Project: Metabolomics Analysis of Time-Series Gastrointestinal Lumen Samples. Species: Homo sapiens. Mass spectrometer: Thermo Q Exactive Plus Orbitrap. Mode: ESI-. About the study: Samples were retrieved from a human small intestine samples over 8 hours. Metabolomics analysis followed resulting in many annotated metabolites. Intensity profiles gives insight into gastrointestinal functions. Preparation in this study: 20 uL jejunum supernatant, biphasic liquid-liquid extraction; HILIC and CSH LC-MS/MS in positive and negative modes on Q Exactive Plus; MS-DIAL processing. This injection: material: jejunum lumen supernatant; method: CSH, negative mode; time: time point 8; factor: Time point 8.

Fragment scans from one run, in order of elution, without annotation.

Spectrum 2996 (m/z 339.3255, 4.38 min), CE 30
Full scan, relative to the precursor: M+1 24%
{"moz": [84.829, 339.325], "h": [1, 100]}

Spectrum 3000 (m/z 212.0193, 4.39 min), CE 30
{"moz": [92.049, 136.042, 141.000, 146.096, 148.112, 156.011], "h": [31, 24, 35, 49, 100, 18]}

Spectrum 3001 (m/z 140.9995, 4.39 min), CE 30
{"moz": [74.219, 74.735, 94.869, 103.239, 125.841], "h": [88, 87, 100, 83, 84]}

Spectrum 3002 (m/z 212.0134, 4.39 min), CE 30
{"moz": [92.049, 134.026, 136.042, 141.000, 146.096, 148.112, 156.011], "h": [32, 6, 24, 30, 50, 100, 24]}

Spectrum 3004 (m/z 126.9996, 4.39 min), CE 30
{"moz": [84.295, 120.690], "h": [100, 83]}

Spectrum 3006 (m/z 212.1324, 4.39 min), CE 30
{"moz": [92.049, 134.027, 136.042, 141.000, 146.096, 148.112, 156.011], "h": [30, 6, 24, 36, 44, 100, 23]}

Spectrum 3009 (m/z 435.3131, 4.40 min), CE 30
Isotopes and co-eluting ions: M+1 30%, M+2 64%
{"moz": [339.326], "h": [100]}

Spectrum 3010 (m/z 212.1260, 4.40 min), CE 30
{"moz": [92.049, 134.027, 136.042, 141.000, 146.096, 148.112, 156.011, 196.967, 212.123], "h": [27, 6, 25, 28, 45, 100, 20, 9, 5]}

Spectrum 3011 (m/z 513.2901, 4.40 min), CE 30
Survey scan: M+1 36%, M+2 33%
{"moz": [154.946, 172.956, 339.326], "h": [72, 100, 22]}

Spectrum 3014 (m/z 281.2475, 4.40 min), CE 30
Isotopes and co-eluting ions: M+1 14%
{"moz": [70.310, 281.247], "h": [1, 100]}

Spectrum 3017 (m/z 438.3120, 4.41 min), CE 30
{"moz": [339.326, 340.329], "h": [26, 100]}

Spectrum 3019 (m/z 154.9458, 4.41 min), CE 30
{"moz": [76.955, 77.995, 87.292, 154.946], "h": [1, 1, 1, 100]}

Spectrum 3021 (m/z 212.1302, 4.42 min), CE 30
{"moz": [92.049, 134.027, 136.042, 141.000, 146.096, 148.112, 156.011], "h": [30, 6, 22, 34, 43, 100, 22]}

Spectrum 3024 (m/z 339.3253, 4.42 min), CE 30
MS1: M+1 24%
{"moz": [84.829, 339.325], "h": [1, 100]}

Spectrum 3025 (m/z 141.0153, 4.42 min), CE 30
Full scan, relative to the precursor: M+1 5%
{"moz": [71.027, 82.542, 130.653], "h": [92, 100, 91]}

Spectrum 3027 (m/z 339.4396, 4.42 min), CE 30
{"moz": [84.829], "h": [100]}

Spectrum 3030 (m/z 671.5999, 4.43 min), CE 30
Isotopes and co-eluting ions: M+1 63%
{"moz": [339.326], "h": [100]}

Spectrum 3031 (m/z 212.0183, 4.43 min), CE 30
{"moz": [92.049, 134.026, 136.042, 141.000, 146.096, 148.112, 156.011], "h": [29, 6, 22, 32, 45, 100, 20]}

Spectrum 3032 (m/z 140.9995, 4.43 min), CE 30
{"moz": [70.543, 75.023], "h": [79, 100]}

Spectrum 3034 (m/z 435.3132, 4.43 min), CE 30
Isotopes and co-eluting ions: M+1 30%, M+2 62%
{"moz": [339.326], "h": [100]}

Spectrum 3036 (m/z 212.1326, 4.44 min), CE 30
{"moz": [92.049, 136.042, 141.000, 146.096, 148.112, 156.011, 196.901, 212.134], "h": [34, 24, 34, 45, 100, 26, 8, 7]}

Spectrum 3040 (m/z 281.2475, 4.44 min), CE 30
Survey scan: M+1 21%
{"moz": [70.310, 281.247], "h": [1, 100]}

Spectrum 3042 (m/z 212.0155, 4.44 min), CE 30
{"moz": [92.049, 134.026, 136.042, 141.000, 146.096, 148.112, 156.011], "h": [32, 7, 21, 35, 48, 100, 24]}

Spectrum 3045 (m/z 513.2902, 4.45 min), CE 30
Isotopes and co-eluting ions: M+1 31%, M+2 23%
{"moz": [154.946, 172.956, 281.249, 339.324], "h": [71, 100, 9, 19]}

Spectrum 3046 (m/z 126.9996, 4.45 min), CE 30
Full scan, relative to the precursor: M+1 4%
{"moz": [102.974, 104.081, 118.168], "h": [93, 94, 100]}

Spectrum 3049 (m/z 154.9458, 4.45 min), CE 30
{"moz": [72.991, 154.946], "h": [2, 100]}

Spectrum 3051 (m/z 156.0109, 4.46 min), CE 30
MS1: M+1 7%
{"moz": [78.972, 79.979, 92.049, 156.011], "h": [2, 2, 44, 100]}

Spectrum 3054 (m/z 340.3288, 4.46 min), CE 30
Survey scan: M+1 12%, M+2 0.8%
{"moz": [85.080, 340.329], "h": [1, 100]}

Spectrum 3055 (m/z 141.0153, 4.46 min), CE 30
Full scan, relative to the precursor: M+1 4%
{"moz": [83.214, 92.140, 101.671], "h": [88, 84, 100]}

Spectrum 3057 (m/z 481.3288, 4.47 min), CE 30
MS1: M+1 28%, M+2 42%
{"moz": [269.729, 391.231, 395.740, 426.858], "h": [44, 100, 47, 41]}

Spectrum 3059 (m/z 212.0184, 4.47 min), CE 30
{"moz": [92.049, 134.027, 136.042, 141.000, 146.096, 148.112, 156.011], "h": [31, 5, 24, 34, 47, 100, 22]}

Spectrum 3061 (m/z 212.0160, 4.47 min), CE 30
{"moz": [92.049, 134.026, 136.042, 141.000, 146.096, 148.112, 156.011], "h": [31, 6, 23, 30, 45, 100, 25]}

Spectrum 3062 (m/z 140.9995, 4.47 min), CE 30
{"moz": [77.562, 82.018, 89.166], "h": [100, 88, 92]}

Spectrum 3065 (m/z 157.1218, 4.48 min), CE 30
{"moz": [75.007, 93.052, 96.975, 98.938, 113.925, 157.122], "h": [5, 11, 4, 14, 55, 100]}

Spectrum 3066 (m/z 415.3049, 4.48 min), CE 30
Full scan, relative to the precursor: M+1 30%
{"moz": [74.946, 78.937, 132.118, 198.043, 314.874, 315.070, 332.880, 345.736, 378.865], "h": [14, 12, 13, 36, 100, 12, 17, 14, 66]}

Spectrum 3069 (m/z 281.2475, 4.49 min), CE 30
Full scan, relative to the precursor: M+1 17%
{"moz": [70.310, 281.247], "h": [1, 100]}

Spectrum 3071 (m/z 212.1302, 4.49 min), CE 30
{"moz": [92.049, 134.027, 136.042, 141.000, 146.096, 148.112, 156.011, 212.134], "h": [32, 5, 25, 36, 49, 100, 22, 8]}

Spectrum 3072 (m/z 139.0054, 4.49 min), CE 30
{"moz": [71.597, 96.958, 133.384, 135.894, 139.006], "h": [5, 100, 5, 5, 27]}

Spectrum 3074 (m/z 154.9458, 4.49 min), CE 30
{"moz": [72.991, 106.944, 154.946], "h": [2, 1, 100]}

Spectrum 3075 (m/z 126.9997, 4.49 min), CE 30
{"moz": [123.976], "h": [100]}
